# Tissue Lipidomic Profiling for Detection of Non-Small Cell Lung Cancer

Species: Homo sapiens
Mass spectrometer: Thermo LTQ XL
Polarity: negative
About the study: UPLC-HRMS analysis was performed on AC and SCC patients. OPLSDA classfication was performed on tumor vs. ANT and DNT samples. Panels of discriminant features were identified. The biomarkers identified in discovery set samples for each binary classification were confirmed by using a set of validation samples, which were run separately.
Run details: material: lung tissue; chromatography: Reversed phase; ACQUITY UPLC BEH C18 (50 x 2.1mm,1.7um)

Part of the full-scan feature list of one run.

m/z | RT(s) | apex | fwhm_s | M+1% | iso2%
181.1371 | 1041 | 5.8e4 | 34 | - | -
411.1259 | 1042 | 5.7e4 | 19 | - | -
233.9302 | 1042 | 5.5e4 | 59 | - | -
135.8935 | 1042 | 5.2e4 | 13 | - | -
110.0234 | 1042 | 4.8e4 | 48 | - | -
341.0874 | 1044 | 8.3e4 | 27 | - | -
432.1444 | 1046 | 5.2e4 | 45 | - | -
229.0812 | 1047 | 4.6e4 | 26 | - | -
181.0624 | 1049 | 1.3e5 | 10 | - | -
181.0818 | 1049 | 8.8e4 | 16 | - | -
390.1227 | 1050 | 7.6e4 | 38 | - | -
199.0616 | 1050 | 6.0e4 | 27 | - | -
310.1317 | 1050 | 5.0e4 | 32 | - | -
455.1353 | 1052 | 6.9e4 | 23 | - | -
166.0137 | 1052 | 5.0e4 | 28 | - | -
215.0568 | 1053 | 4.8e4 | 9 | - | -
436.0477 | 1054 | 4.7e4 | 23 | - | -
185.9680 | 1054 | 4.6e4 | 20 | - | -
126.9078 | 1055 | 5.5e4 | 6 | - | -
154.0400 | 1056 | 4.7e4 | 30 | - | -
174.0300 | 1057 | 5.7e4 | 15 | - | -
228.7983 | 1057 | 5.3e4 | 16 | - | -
181.0792 | 1059 | 1.8e5 | 55 | - | -
131.0352 | 1060 | 7.6e4 | 14 | - | -
455.0689 | 1060 | 7.2e4 | 23 | - | -
158.0813 | 1060 | 6.6e4 | 44 | - | -
246.8522 | 1061 | 5.6e4 | 19 | - | -
366.9403 | 1061 | 4.9e4 | 17 | - | -
280.9832 | 1061 | 4.6e4 | 16 | - | -
135.8935 | 1062 | 5.2e4 | 10 | - | -
150.8884 | 1062 | 4.7e4 | 10 | - | -
152.0342 | 1063 | 7.4e4 | 15 | - | -
230.9312 | 1063 | 4.9e4 | 13 | - | -
123.0187 | 1063 | 4.8e4 | 14 | - | -
467.0548 | 1066 | 5.1e4 | 7 | - | -
387.0889 | 1067 | 8.3e4 | 10 | - | -
181.0817 | 1067 | 7.1e4 | 7 | - | -
200.0457 | 1067 | 5.1e4 | 19 | - | -
140.0341 | 1067 | 4.7e4 | 14 | - | -
112.9883 | 1068 | 9.3e4 | 13 | - | -
462.0639 | 1068 | 5.2e4 | 22 | - | -
463.0450 | 1069 | 5.8e4 | 5 | - | -
532.1776 | 1069 | 5.8e4 | 17 | - | -
248.0576 | 1069 | 5.4e4 | 10 | - | -
550.0244 | 1070 | 4.6e4 | 9 | - | -
607.2650 | 1074 | 4.7e4 | 6 | - | -
472.0933 | 1075 | 5.3e4 | 12 | - | -
